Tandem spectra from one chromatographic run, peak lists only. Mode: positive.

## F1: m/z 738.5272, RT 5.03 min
184.072(167)
185.077(55)
285.239(81)
311.257(875)
313.272(999)
339.288(100)
375.252(48)
533.452(85)
549.468(34)
549.490(34)
555.443(177)
597.495(116)
679.428(264)
679.505(109)
680.514(256)
685.461(109)
685.497(38)
703.485(162)
720.494(84)
721.500(342)
721.533(126)

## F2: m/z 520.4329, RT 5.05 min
88.114(610)
102.126(84)
111.039(19)
129.103(27)
133.093(55)
185.146(65)
211.187(52)
350.195(45)
383.298(94)
386.286(71)
443.252(76)
443.270(101)
476.373(197)
485.313(26)
502.334(81)
502.366(27)
503.301(350)
503.342(108)
520.426(999)

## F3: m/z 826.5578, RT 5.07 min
184.073(340)
325.274(596)
339.290(116)
351.289(44)
373.272(88)
387.289(605)
391.282(106)
419.316(94)
549.489(999)
637.517(40)
641.494(48)
641.521(57)
643.511(54)
643.546(81)
685.543(36)
767.521(85)
791.515(47)
791.557(33)
808.585(617)
809.533(448)

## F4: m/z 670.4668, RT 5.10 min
119.087(146)
135.079(32)
239.238(125)
367.280(48)
385.296(352)
501.357(220)
519.371(515)
617.534(36)
653.376(47)
653.444(999)
670.472(845)

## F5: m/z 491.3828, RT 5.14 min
59.062(255)
100.115(42)
101.073(29)
101.107(131)
306.108(34)
306.131(26)
323.098(9)
357.295(150)
362.186(45)
418.241(65)
418.260(35)
455.342(21)
456.336(21)
473.429(21)
474.297(31)
474.310(109)
474.333(64)
491.383(999)

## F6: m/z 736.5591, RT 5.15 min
184.073(187)
678.507(999)
736.560(268)

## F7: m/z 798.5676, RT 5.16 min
149.023(76)
167.036(21)
184.073(131)
261.155(16)
279.160(39)
313.272(12)
391.284(402)
408.311(21)
613.522(12)
740.526(24)
780.523(15)
780.556(118)
798.568(999)

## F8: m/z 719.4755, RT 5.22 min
184.073(999)
185.074(48)
185.086(42)
186.079(42)
219.172(526)
301.128(61)
337.278(57)
441.210(49)
441.305(82)
496.275(77)
496.299(43)
497.270(128)
497.298(141)
604.522(43)
604.554(53)
684.491(92)
701.542(77)
702.450(683)
702.516(108)
704.531(62)
713.512(31)

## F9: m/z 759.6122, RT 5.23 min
184.072(239)
574.491(45)
701.558(999)

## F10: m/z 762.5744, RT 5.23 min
184.073(152)
704.523(999)
762.576(217)

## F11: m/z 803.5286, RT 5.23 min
184.073(110)
185.078(13)
311.254(17)
312.258(17)
325.274(10)
339.290(223)
377.309(21)
378.314(18)
385.272(84)
413.264(302)
465.261(9)
475.290(16)
743.462(10)
785.522(41)
785.568(16)
786.537(15)
803.537(999)

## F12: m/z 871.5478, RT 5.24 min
184.072(41)
385.270(252)
387.293(134)
389.302(381)
455.180(17)
482.251(17)
509.271(18)
575.506(19)
611.517(44)
704.545(16)
767.472(22)
795.588(50)
811.468(80)
811.501(53)
812.483(17)
812.512(25)
813.589(104)
835.520(34)
852.571(23)
853.536(46)
853.581(23)
871.558(999)

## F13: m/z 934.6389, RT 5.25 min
415.173(50)
471.235(53)
527.300(96)
563.228(28)
581.239(49)
583.363(20)
619.290(34)
637.300(85)
639.434(20)
675.350(53)
693.362(126)
731.418(78)
749.424(219)
787.480(19)
805.491(72)
843.534(12)
861.549(23)
899.609(8)
917.607(11)
934.642(999)

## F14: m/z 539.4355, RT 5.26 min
149.096(127)
163.111(52)
165.095(41)
189.092(79)
191.107(178)
206.117(60)
208.134(90)
234.116(47)
235.090(69)
252.124(213)
487.394(45)
522.415(999)
539.438(342)

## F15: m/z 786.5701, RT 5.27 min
184.073(128)
367.335(170)
385.344(75)
402.376(89)
601.522(41)
627.528(39)
728.520(581)
768.550(89)
768.588(30)
786.565(999)

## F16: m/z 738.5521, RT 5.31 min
184.073(116)
549.488(999)
721.501(80)
738.557(732)

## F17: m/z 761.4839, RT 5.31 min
184.073(45)
219.174(533)
575.502(86)
576.506(999)
632.337(171)
688.393(240)
703.567(69)
704.520(64)
743.543(32)
744.459(140)

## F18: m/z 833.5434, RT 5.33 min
179.104(85)
217.155(44)
219.174(298)
235.166(80)
346.167(36)
362.170(54)
552.344(87)
564.349(121)
592.268(35)
603.529(24)
648.335(37)
648.493(23)
648.539(25)
704.394(40)
760.456(23)
770.480(21)
770.511(46)
773.437(33)
782.516(41)
799.510(34)
815.591(23)
833.543(999)

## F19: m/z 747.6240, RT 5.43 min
184.072(281)
575.502(396)
689.556(999)

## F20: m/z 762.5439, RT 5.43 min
184.073(178)
325.273(39)
326.277(41)
339.288(37)
340.294(38)
575.501(110)
576.505(193)
577.509(999)
603.532(35)
621.549(71)
704.523(910)

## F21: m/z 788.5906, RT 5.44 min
184.073(139)
730.538(999)
788.591(188)

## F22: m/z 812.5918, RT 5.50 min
184.073(128)
625.520(74)
626.521(119)
627.527(593)
754.540(999)

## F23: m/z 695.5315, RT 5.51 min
59.065(6)
125.001(5)
184.071(104)
185.075(49)
186.079(40)
187.075(5)
251.234(6)
336.226(8)
359.255(9)
360.267(15)
580.536(133)
678.433(17)
678.451(8)
678.491(6)
692.524(7)
695.531(999)

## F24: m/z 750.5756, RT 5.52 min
184.073(165)
313.272(35)
314.279(30)
339.287(33)
340.294(32)
565.516(66)
692.521(999)

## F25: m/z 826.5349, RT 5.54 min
184.073(37)
621.493(13)
641.574(66)
643.464(129)
767.460(126)
768.554(9)
808.581(82)
826.543(999)

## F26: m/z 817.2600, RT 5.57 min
179.107(88)
184.074(132)
219.174(152)
313.274(410)
314.279(299)
337.277(37)
339.290(642)
340.294(566)
363.291(501)
364.294(577)
389.306(285)
390.307(346)
470.226(76)
626.512(75)
628.531(225)
730.544(462)
759.561(194)
764.525(74)
782.542(297)
799.559(49)
800.553(999)
817.262(387)

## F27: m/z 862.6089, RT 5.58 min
184.073(110)
602.524(84)
804.554(999)
862.599(481)

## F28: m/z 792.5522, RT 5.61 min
184.073(170)
339.290(380)
603.525(73)
757.538(22)
775.548(91)
792.555(999)

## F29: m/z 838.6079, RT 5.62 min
184.073(115)
653.541(57)
780.554(999)
838.604(253)

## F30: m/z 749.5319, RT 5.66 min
184.074(49)
313.273(350)
339.289(337)
341.304(34)
563.504(117)
564.506(999)
691.551(182)
731.509(42)
749.522(942)

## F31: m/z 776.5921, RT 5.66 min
184.072(143)
339.289(354)
340.293(390)
718.539(999)

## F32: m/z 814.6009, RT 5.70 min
184.073(209)
625.528(39)
756.554(929)
814.597(999)

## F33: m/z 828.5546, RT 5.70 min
184.072(83)
327.286(24)
339.279(30)
472.184(34)
551.505(500)
643.587(20)
645.472(42)
645.499(50)
769.455(38)
769.486(81)
769.543(24)
770.560(36)
810.601(22)
811.531(82)
828.556(999)

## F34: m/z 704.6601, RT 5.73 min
86.097(40)
125.000(99)
184.073(999)
184.961(57)
185.075(426)
686.569(212)
702.331(79)

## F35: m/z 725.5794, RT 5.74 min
542.492(620)
666.485(999)

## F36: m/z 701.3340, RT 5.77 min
159.119(32)
184.074(999)
559.466(79)
560.475(525)
683.550(88)
683.586(109)
684.477(175)

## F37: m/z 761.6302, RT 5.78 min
184.073(233)
576.507(47)
703.576(999)
761.624(153)

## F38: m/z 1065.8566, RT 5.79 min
184.072(134)
542.492(39)
666.482(112)
703.571(999)
704.577(166)
725.558(596)
726.561(129)
1065.848(208)

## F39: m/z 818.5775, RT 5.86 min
184.073(142)
219.174(9)
337.277(10)
339.290(285)
365.305(275)
367.317(9)
629.550(19)
783.555(32)
801.566(133)
818.572(999)

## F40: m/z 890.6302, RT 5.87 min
184.073(138)
613.523(54)
706.524(21)
832.586(538)
873.577(22)
890.629(999)

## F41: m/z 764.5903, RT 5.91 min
184.073(376)
337.275(45)
577.517(145)
578.522(201)
579.528(999)
623.504(860)
706.539(563)

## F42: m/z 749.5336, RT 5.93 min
184.072(310)
185.074(81)
577.519(999)
749.523(66)

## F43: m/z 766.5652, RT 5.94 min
184.073(143)
577.519(999)
749.534(89)
766.575(704)

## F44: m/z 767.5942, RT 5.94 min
184.073(156)
577.518(115)
578.523(999)
750.532(92)

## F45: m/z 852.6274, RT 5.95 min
184.073(164)
578.515(39)
653.566(66)
667.578(202)
667.617(56)
695.442(54)
733.548(84)
734.536(44)
734.562(79)
770.547(68)
794.569(999)

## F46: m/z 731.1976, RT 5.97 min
124.996(44)
184.072(999)
185.078(258)
186.072(134)
198.078(37)
577.510(51)
713.575(42)
728.572(43)

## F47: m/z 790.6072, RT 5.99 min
184.073(152)
605.540(59)
649.519(34)
732.554(999)
790.601(215)

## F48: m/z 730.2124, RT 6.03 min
184.074(999)
185.075(114)
589.554(31)
668.499(62)
695.454(32)
705.586(114)
727.578(216)
728.564(46)
728.593(48)

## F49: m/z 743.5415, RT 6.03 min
184.073(999)
185.077(115)
571.472(115)
684.473(36)
695.465(144)
696.489(32)
732.554(878)
733.558(263)

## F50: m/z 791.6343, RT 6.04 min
184.073(167)
603.535(48)
604.539(33)
606.545(103)
650.524(117)
732.555(87)
733.560(999)

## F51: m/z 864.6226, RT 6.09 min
184.073(115)
522.525(177)
540.534(377)
587.539(62)
604.542(45)
679.564(484)
723.532(73)
782.568(40)
806.571(999)

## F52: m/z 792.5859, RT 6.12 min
184.073(211)
603.533(163)
623.503(11)
775.551(13)
782.568(8)
783.575(22)
784.574(20)
785.583(8)
792.593(999)

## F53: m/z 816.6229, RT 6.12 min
184.072(168)
627.535(326)
631.548(34)
758.570(999)

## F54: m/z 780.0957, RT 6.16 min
146.981(47)
184.071(167)
575.507(93)
591.533(146)
597.484(370)
639.555(999)
721.474(507)
721.554(38)
722.552(42)
758.566(113)
759.571(197)
760.570(114)

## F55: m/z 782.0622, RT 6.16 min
86.097(39)
125.000(81)
184.072(999)
496.338(75)
526.330(35)
780.073(172)

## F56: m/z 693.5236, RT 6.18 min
184.073(999)
185.076(189)
550.490(101)
551.496(64)
552.498(373)

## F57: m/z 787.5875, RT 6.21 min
184.073(114)
185.076(42)
186.077(30)
602.522(19)
603.533(104)
646.490(21)
744.462(11)
787.594(999)

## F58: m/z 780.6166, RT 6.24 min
184.073(999)
591.536(649)
597.485(85)
639.556(521)
721.479(113)
763.558(46)

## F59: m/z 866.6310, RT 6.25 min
184.073(155)
808.587(999)
866.633(644)

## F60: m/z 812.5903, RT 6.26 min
341.305(105)
627.535(999)
628.538(31)

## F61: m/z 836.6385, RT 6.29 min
184.073(670)
185.076(193)
186.077(67)
651.536(999)
652.541(41)
833.935(33)

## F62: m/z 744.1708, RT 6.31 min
184.072(221)
185.076(32)
314.273(52)
315.276(42)
575.503(189)
599.500(60)
600.509(86)
601.509(373)
602.510(340)
603.516(999)

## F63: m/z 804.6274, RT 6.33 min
184.073(155)
746.569(999)

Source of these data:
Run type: pooled QC
Method: QTOF positive mode
Title: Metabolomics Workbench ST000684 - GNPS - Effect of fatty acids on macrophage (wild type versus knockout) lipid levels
